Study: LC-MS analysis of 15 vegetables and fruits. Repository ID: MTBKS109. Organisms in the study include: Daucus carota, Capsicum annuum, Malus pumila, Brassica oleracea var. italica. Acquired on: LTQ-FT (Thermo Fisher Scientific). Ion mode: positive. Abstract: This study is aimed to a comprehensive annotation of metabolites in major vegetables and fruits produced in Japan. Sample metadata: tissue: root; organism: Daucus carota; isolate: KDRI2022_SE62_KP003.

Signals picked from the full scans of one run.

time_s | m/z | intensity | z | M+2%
5558 | 325.212 | 4.1e3 | - | -
5561 | 426.235 | 5.3e3 | - | -
5561 | 352.194 | 4.8e3 | - | -
5568 | 259.169 | 7.4e3 | - | -
5568 | 414.233 | 6.0e3 | - | -
5572 | 750.204 | 2.0e4 | - | -
5572 | 500.392 | 1.9e4 | - | -
5572 | 613.745 | 1.7e4 | - | -
5572 | 524.306 | 6.0e3 | - | -
5572 | 506.300 | 5.4e3 | - | -
5572 | 478.281 | 5.1e3 | - | -
5572 | 376.291 | 3.9e3 | - | -
5575 | 654.523 | 6.5e3 | - | -
5575 | 484.277 | 6.1e3 | - | -
5575 | 415.226 | 5.0e3 | - | -
5579 | 676.375 | 5.5e3 | - | -
5586 | 435.250 | 8.1e3 | - | -
5586 | 522.296 | 6.4e3 | - | -
5586 | 523.354 | 5.3e3 | - | -
5586 | 487.293 | 4.5e3 | - | -
5588 | 410.238 | 7.3e3 | - | -
5588 | 381.246 | 5.4e3 | - | -
5588 | 628.197 | 5.0e3 | - | -
5588 | 295.226 | 3.8e3 | - | -
5593 | 354.319 | 1.2e4 | - | -
5593 | 325.256 | 1.1e4 | - | -
5593 | 414.431 | 9.2e3 | - | -
5593 | 510.297 | 5.6e3 | - | -
5597 | 450.272 | 8.1e3 | - | -
5597 | 466.263 | 6.2e3 | - | -
5602 | 964.831 | 1.2e4 | - | -
5602 | 398.238 | 5.9e3 | - | -
5602 | 371.101 | 5.1e3 | - | -
5605 | 586.354 | 6.2e3 | - | -
5609 | 681.489 | 7.0e3 | - | -
5612 | 671.960 | 1.5e4 | - | -
5612 | 751.779 | 8.6e3 | - | -
5612 | 670.699 | 8.2e3 | - | -
5612 | 528.302 | 6.6e3 | - | -
5612 | 447.217 | 6.0e3 | - | -
5612 | 273.091 | 6.0e3 | - | -
5616 | 352.303 | 7.7e3 | - | -
5616 | 373.240 | 6.1e3 | - | -
5616 | 484.276 | 5.9e3 | - | -
5616 | 329.264 | 3.7e3 | - | -
5619 | 346.284 | 7.4e3 | - | -
5619 | 414.234 | 6.7e3 | - | -
5623 | 391.284 | 9.6e3 | - | -
5623 | 482.259 | 5.5e3 | - | -
5626 | 431.299 | 2.3e4 | - | -
5626 | 380.188 | 8.9e3 | - | -
5626 | 538.325 | 6.8e3 | - | -
5626 | 558.316 | 5.9e3 | - | -
5626 | 355.231 | 5.6e3 | - | -
5626 | 436.252 | 4.7e3 | - | -
5630 | 536.375 | 1.2e4 | - | -
5630 | 541.337 | 1.1e4 | - | -
5630 | 449.267 | 8.0e3 | - | -
5630 | 392.227 | 6.5e3 | - | -
5630 | 452.257 | 5.1e3 | - | -
5630 | 408.221 | 4.1e3 | - | -
5633 | 401.290 | 3.1e4 | - | -
5633 | 457.257 | 1.2e4 | - | -
5633 | 468.280 | 9.9e3 | - | -
5633 | 441.283 | 9.3e3 | - | -
5633 | 440.269 | 7.1e3 | - | -
5637 | 695.559 | 1.2e4 | - | -
5637 | 442.316 | 1.1e4 | - | -
5637 | 466.265 | 7.5e3 | - | -
5637 | 207.159 | 3.8e3 | - | -
5640 | 372.343 | 1.2e4 | - | -
5640 | 510.292 | 8.5e3 | - | -
5640 | 470.260 | 4.5e3 | - | -
5643 | 425.290 | 9.4e3 | - | -
5643 | 408.277 | 8.6e3 | - | -
5646 | 843.094 | 1.9e4 | - | -
5646 | 962.240 | 1.6e4 | - | -
5646 | 279.159 | 5.8e3 | - | -
5652 | 464.283 | 1.0e4 | - | -
5652 | 562.074 | 8.6e3 | - | -
5659 | 668.605 | 1.1e4 | - | -
5659 | 708.518 | 9.5e3 | - | -
5661 | 380.965 | 7.5e3 | - | -
5668 | 561.313 | 1.1e4 | - | -
5668 | 550.321 | 7.6e3 | - | -
5671 | 1043.705 | 6.2e4 | 1 | 21
5671 | 190.050 | 1.5e4 | - | -
5671 | 633.155 | 1.2e4 | - | -
5671 | 562.950 | 1.2e4 | - | -
5671 | 426.235 | 5.5e3 | - | -
5673 | 544.337 | 3.6e4 | 1 | -
5673 | 847.062 | 8.6e3 | - | -
5677 | 600.329 | 1.6e4 | - | -
5680 | 560.310 | 5.1e4 | 1 | 16
5680 | 653.516 | 1.2e4 | - | -
5680 | 522.289 | 1.1e4 | - | -
5680 | 371.102 | 3.8e3 | - | -
5684 | 450.267 | 7.4e3 | - | -
5688 | 297.242 | 1.6e4 | - | -
5688 | 674.482 | 1.3e4 | - | -
5688 | 967.408 | 1.2e4 | - | -
5688 | 380.952 | 1.1e4 | - | -
5688 | 645.593 | 8.2e3 | - | -
5694 | 984.633 | 2.0e4 | - | -
5694 | 835.642 | 1.0e4 | - | -
5698 | 964.826 | 1.8e4 | - | -
5698 | 962.236 | 1.5e4 | - | -
5698 | 634.450 | 1.1e4 | - | -
5701 | 526.319 | 6.4e3 | - | -
5701 | 440.265 | 4.6e3 | - | -
5708 | 352.303 | 1.0e4 | - | -
5712 | 736.523 | 1.2e4 | - | -
5712 | 353.268 | 1.2e4 | - | -
5712 | 450.271 | 6.3e3 | - | -
5712 | 522.251 | 5.9e3 | - | -
5714 | 428.336 | 8.9e3 | - | -
5714 | 528.299 | 8.3e3 | - | -
5717 | 695.558 | 1.3e4 | - | -
5717 | 713.577 | 1.2e4 | - | -
5717 | 1124.107 | 1.0e4 | - | -
5717 | 442.313 | 9.0e3 | - | -
5717 | 357.245 | 7.1e3 | - | -
5717 | 281.247 | 6.2e3 | - | -
5717 | 415.229 | 6.1e3 | - | -
5717 | 342.254 | 6.0e3 | - | -
5717 | 383.274 | 4.9e3 | - | -
5721 | 520.343 | 1.2e4 | - | -
5724 | 259.169 | 4.5e4 | 1 | -
5724 | 622.391 | 1.4e4 | - | -
5724 | 447.214 | 6.9e3 | - | -
5727 | 500.394 | 3.5e4 | 1 | -
5727 | 484.276 | 9.6e3 | - | -
5736 | 524.304 | 7.2e3 | - | -
5740 | 839.166 | 1.5e4 | - | -
5740 | 670.708 | 1.4e4 | - | -
5740 | 959.680 | 1.3e4 | - | -
5745 | 747.087 | 3.5e4 | - | -
5745 | 962.241 | 2.6e4 | - | -
5745 | 596.487 | 1.7e4 | - | -
5745 | 394.298 | 9.3e3 | - | -
5749 | 829.538 | 6.5e4 | - | -
5749 | 677.020 | 5.5e4 | - | -
5749 | 675.749 | 5.3e4 | - | -
5749 | 673.219 | 5.1e4 | - | -
5749 | 328.274 | 4.4e4 | - | -
5749 | 750.203 | 3.7e4 | - | -
5749 | 612.645 | 3.7e4 | - | -
5749 | 509.339 | 3.3e4 | - | -
5749 | 709.505 | 3.3e4 | - | -
5749 | 545.362 | 3.3e4 | - | -
5749 | 797.625 | 3.3e4 | - | -
5749 | 284.200 | 3.3e4 | - | -
5749 | 326.212 | 3.1e4 | - | -
5749 | 940.683 | 2.8e4 | - | -
5749 | 569.393 | 2.7e4 | - | -
5749 | 1087.861 | 2.1e4 | - | -
5749 | 225.164 | 1.9e4 | - | -
5749 | 847.061 | 1.9e4 | - | -
5749 | 266.190 | 1.7e4 | - | -
5749 | 542.310 | 1.1e4 | - | -
5755 | 555.458 | 2.2e4 | - | -
5755 | 641.567 | 1.5e4 | - | -
5755 | 736.509 | 1.5e4 | - | -
5755 | 789.120 | 1.2e4 | - | -
5755 | 695.489 | 9.0e3 | - | -
5757 | 480.302 | 1.8e4 | - | -
5757 | 615.792 | 1.7e4 | - | -
5757 | 283.263 | 1.2e4 | - | -
5757 | 674.061 | 9.2e3 | - | -
5760 | 466.267 | 1.0e4 | - | -
5760 | 398.239 | 5.3e3 | - | -
5763 | 337.273 | 1.9e4 | - | -
5774 | 402.294 | 1.2e4 | - | -
5777 | 271.188 | 7.2e3 | - | -
5780 | 514.246 | 1.9e4 | - | -
5780 | 1120.598 | 8.7e3 | - | -
5780 | 458.281 | 6.5e3 | - | -
5780 | 426.233 | 4.8e3 | - | -
5782 | 497.212 | 1.0e4 | - | -
5782 | 436.254 | 6.1e3 | - | -
5782 | 528.287 | 5.8e3 | - | -
5785 | 352.303 | 1.1e4 | - | -
5788 | 464.285 | 3.7e4 | 1 | -
5788 | 353.268 | 1.9e4 | - | -
5788 | 959.668 | 1.3e4 | - | -
5788 | 847.069 | 8.6e3 | - | -
5788 | 415.227 | 5.8e3 | - | -
5791 | 401.290 | 5.6e4 | - | -
5795 | 447.214 | 9.2e3 | - | -
5795 | 452.250 | 6.7e3 | - | -
5795 | 428.247 | 5.0e3 | - | -
5795 | 424.257 | 4.2e3 | - | -
5798 | 470.266 | 6.6e3 | - | -
5798 | 357.244 | 4.9e3 | - | -
5802 | 749.416 | 6.1e3 | - | -
5802 | 394.296 | 5.9e3 | - | -
5805 | 485.263 | 2.1e4 | - | -
5805 | 665.464 | 9.0e3 | - | -
5805 | 926.570 | 7.1e3 | - | -
5805 | 492.282 | 5.7e3 | - | -
5805 | 694.384 | 3.8e3 | - | -
5808 | 501.238 | 2.3e4 | - | -
5808 | 480.308 | 1.8e4 | - | -
5808 | 596.313 | 1.2e4 | - | -
5808 | 438.273 | 5.0e3 | - | -
5810 | 775.567 | 1.4e4 | - | -
5810 | 446.275 | 1.1e4 | - | -
5810 | 839.166 | 9.1e3 | - | -
5810 | 410.239 | 8.8e3 | - | -
5813 | 670.710 | 8.9e3 | - | -
5815 | 408.278 | 6.9e3 | - | -
5815 | 338.277 | 5.8e3 | - | -
5818 | 445.271 | 2.9e4 | - | -
5818 | 600.471 | 1.1e4 | - | -
5818 | 528.303 | 6.9e3 | - | -
5818 | 524.310 | 6.8e3 | - | -
5818 | 482.271 | 5.9e3 | - | -
5818 | 494.302 | 5.8e3 | - | -
5821 | 415.232 | 7.1e3 | - | -
5824 | 613.687 | 1.2e4 | - | -
5828 | 464.308 | 3.9e4 | 1 | -
5828 | 517.328 | 3.3e4 | 1 | -
5828 | 455.241 | 2.8e4 | 1 | -
5828 | 471.215 | 2.3e4 | - | -
5828 | 503.313 | 1.5e4 | - | -
5828 | 751.773 | 1.0e4 | - | -
5828 | 1124.121 | 9.8e3 | - | -
5828 | 481.304 | 5.8e3 | - | -
5831 | 333.206 | 3.2e4 | - | -
5831 | 233.153 | 3.0e4 | - | -
5831 | 464.269 | 1.4e4 | - | -
5831 | 925.563 | 1.0e4 | - | -
5831 | 504.321 | 9.2e3 | - | -
5831 | 682.485 | 7.9e3 | - | -
5831 | 470.255 | 5.3e3 | - | -
5831 | 428.249 | 4.5e3 | - | -
5835 | 512.296 | 7.7e3 | - | -
5835 | 685.442 | 6.2e3 | - | -
5838 | 748.636 | 2.0e4 | - | -
5838 | 380.983 | 1.0e4 | - | -
5838 | 1087.838 | 1.0e4 | - | -
5838 | 665.472 | 7.8e3 | - | -
5838 | 672.546 | 6.5e3 | - | -
5838 | 764.528 | 5.8e3 | - | -
5838 | 392.228 | 4.6e3 | - | -
5838 | 299.258 | 4.3e3 | - | -
5841 | 380.225 | 5.0e3 | - | -
5844 | 480.305 | 1.6e4 | - | -
5844 | 644.495 | 1.1e4 | - | -
5844 | 1124.104 | 9.9e3 | - | -
5844 | 468.278 | 9.3e3 | - | -
5844 | 446.277 | 9.1e3 | - | -
5847 | 454.268 | 4.8e3 | - | -
5850 | 508.339 | 7.7e3 | - | -
5854 | 653.510 | 1.1e4 | 1 | -
5854 | 447.220 | 8.0e3 | - | -
5854 | 538.316 | 6.5e3 | - | -
5858 | 328.227 | 2.7e4 | - | -
5858 | 464.284 | 2.7e4 | - | -
5858 | 424.252 | 7.9e3 | - | -
5858 | 542.314 | 5.7e3 | - | -
5861 | 1088.847 | 8.0e3 | - | -
5861 | 481.309 | 6.3e3 | - | -
5861 | 528.308 | 6.1e3 | - | -
5863 | 448.291 | 9.2e3 | - | -
5863 | 414.233 | 7.2e3 | - | -
5863 | 672.560 | 5.0e3 | - | -
5866 | 645.595 | 1.4e4 | - | -
5866 | 427.307 | 1.1e4 | - | -
5869 | 425.214 | 2.3e4 | - | -
5869 | 776.574 | 1.6e4 | - | -
5869 | 361.221 | 1.4e4 | - | -
5869 | 641.559 | 1.1e4 | 1 | -
5869 | 409.207 | 1.1e4 | - | -
5869 | 614.493 | 8.2e3 | - | -
5869 | 466.263 | 8.1e3 | - | -
5869 | 671.553 | 6.8e3 | - | -
5873 | 329.159 | 2.1e4 | - | -
5873 | 613.693 | 1.3e4 | - | -
5873 | 441.189 | 1.2e4 | - | -
5873 | 487.299 | 9.5e3 | - | -
5877 | 747.087 | 2.3e4 | - | -
5877 | 952.842 | 8.0e3 | - | -
5877 | 434.277 | 6.5e3 | - | -
5880 | 962.242 | 1.6e4 | - | -
5880 | 323.241 | 5.1e3 | - | -
5880 | 204.086 | 4.4e3 | - | -
5884 | 702.540 | 7.9e3 | - | -
5887 | 951.844 | 1.0e4 | - | -
5890 | 964.823 | 1.7e4 | - | -
5890 | 556.442 | 9.4e3 | - | -
5890 | 746.561 | 5.0e3 | - | -
5890 | 500.274 | 5.0e3 | - | -
5890 | 570.456 | 4.6e3 | - | -
5893 | 701.416 | 7.6e3 | - | -
5893 | 454.264 | 6.0e3 | - | -
5893 | 566.313 | 5.5e3 | - | -
5893 | 346.283 | 5.2e3 | - | -
5896 | 705.217 | 1.3e4 | - | -
5896 | 269.257 | 6.4e3 | - | -
5896 | 685.431 | 5.0e3 | - | -
5900 | 674.482 | 1.7e4 | - | -
5900 | 667.180 | 1.2e4 | - | -
5900 | 1087.857 | 9.3e3 | - | -
5900 | 953.852 | 7.0e3 | - | -
5900 | 536.321 | 7.0e3 | - | -
5903 | 668.172 | 9.4e3 | - | -
5903 | 228.232 | 6.3e3 | - | -
5906 | 702.213 | 5.4e4 | 1 | 49
5906 | 628.196 | 8.1e3 | - | -
5909 | 668.181 | 1.2e4 | - | -
5909 | 398.240 | 4.5e3 | - | -
5912 | 506.256 | 3.0e4 | 1 | -
5912 | 520.270 | 2.7e4 | - | -
5912 | 951.853 | 9.4e3 | - | -
5912 | 764.534 | 8.5e3 | - | -
5912 | 749.419 | 5.9e3 | - | -
5912 | 508.302 | 4.4e3 | - | -
5915 | 489.227 | 5.8e4 | 1 | -
5915 | 534.287 | 2.8e4 | - | -
5915 | 750.206 | 2.1e4 | - | -
5915 | 688.520 | 1.4e4 | - | -
5915 | 325.258 | 4.7e3 | - | -
5923 | 682.487 | 1.1e4 | - | -
5923 | 458.281 | 7.2e3 | - | -
5931 | 658.511 | 9.8e3 | - | -
5931 | 856.584 | 8.2e3 | - | -
5931 | 436.254 | 7.6e3 | - | -
5931 | 447.215 | 5.9e3 | - | -
5936 | 670.707 | 9.4e3 | - | -
5936 | 763.517 | 8.8e3 | - | -
5939 | 482.324 | 3.1e4 | 1 | -
5939 | 747.082 | 2.0e4 | - | -
5939 | 644.495 | 1.7e4 | - | -
5939 | 350.266 | 9.6e3 | - | -
5939 | 701.406 | 8.9e3 | - | -
5939 | 568.331 | 7.2e3 | - | -
5942 | 614.487 | 1.1e4 | - | -
5942 | 586.341 | 6.9e3 | - | -
5942 | 424.255 | 5.5e3 | - | -
5942 | 392.228 | 4.9e3 | - | -
5946 | 528.304 | 7.7e3 | - | -
5946 | 558.304 | 6.6e3 | - | -
5948 | 466.269 | 8.9e3 | - | -
5948 | 496.339 | 8.3e3 | - | -
5948 | 710.523 | 7.4e3 | - | -
5951 | 613.691 | 1.2e4 | - | -
5951 | 682.494 | 9.8e3 | - | -
5951 | 414.231 | 7.9e3 | - | -
5958 | 616.400 | 9.4e3 | - | -
5958 | 670.701 | 8.7e3 | - | -
5958 | 522.297 | 6.2e3 | - | -
5961 | 600.464 | 1.7e4 | - | -
5961 | 551.320 | 1.2e4 | - | -
5961 | 959.668 | 1.1e4 | - | -
5961 | 401.288 | 8.9e3 | - | -
5961 | 484.277 | 8.2e3 | - | -
5961 | 642.580 | 5.0e3 | - | -
5965 | 354.320 | 8.2e3 | - | -
5965 | 355.283 | 6.4e3 | - | -
5965 | 488.272 | 6.2e3 | - | -
5968 | 463.130 | 6.6e4 | 1 | 28
5968 | 371.101 | 3.6e4 | - | -
5968 | 429.088 | 3.1e4 | - | -
5968 | 480.157 | 2.8e4 | - | -
5968 | 297.082 | 2.7e4 | - | -
5968 | 617.418 | 1.4e4 | - | -
5968 | 501.088 | 1.0e4 | - | -
5968 | 524.308 | 7.9e3 | - | -
5972 | 748.519 | 1.8e4 | - | -
5972 | 264.090 | 1.6e4 | - | -
5972 | 1124.107 | 1.3e4 | - | -
5975 | 748.639 | 2.9e4 | - | -
5975 | 751.768 | 1.5e4 | - | -
5975 | 1288.192 | 1.4e4 | - | -
5975 | 352.195 | 8.4e3 | - | -
5978 | 1087.852 | 6.1e4 | 1 | -
5978 | 951.843 | 5.0e4 | 1 | -
5978 | 738.562 | 3.4e4 | - | -
5978 | 599.414 | 2.8e4 | 1 | -
5978 | 775.564 | 2.7e4 | 1 | -
5978 | 310.310 | 2.6e4 | - | -
5978 | 372.329 | 2.6e4 | - | -
5978 | 733.504 | 2.2e4 | - | -
5978 | 428.336 | 2.0e4 | - | -
5978 | 1286.201 | 1.9e4 | - | -
5978 | 484.399 | 1.6e4 | - | -
5978 | 751.778 | 1.4e4 | - | -
5978 | 430.316 | 1.1e4 | - | -
5981 | 453.352 | 5.8e4 | 1 | -
5981 | 783.648 | 3.6e4 | - | -
5981 | 612.644 | 3.6e4 | - | -
5981 | 715.542 | 3.2e4 | - | -
5981 | 1250.145 | 3.1e4 | - | -
5981 | 657.568 | 2.7e4 | - | -
5981 | 599.408 | 2.7e4 | 1 | -
5981 | 1287.169 | 2.4e4 | - | -
5981 | 286.216 | 2.2e4 | - | -
5981 | 1252.150 | 2.1e4 | - | -
5981 | 684.614 | 2.1e4 | - | -
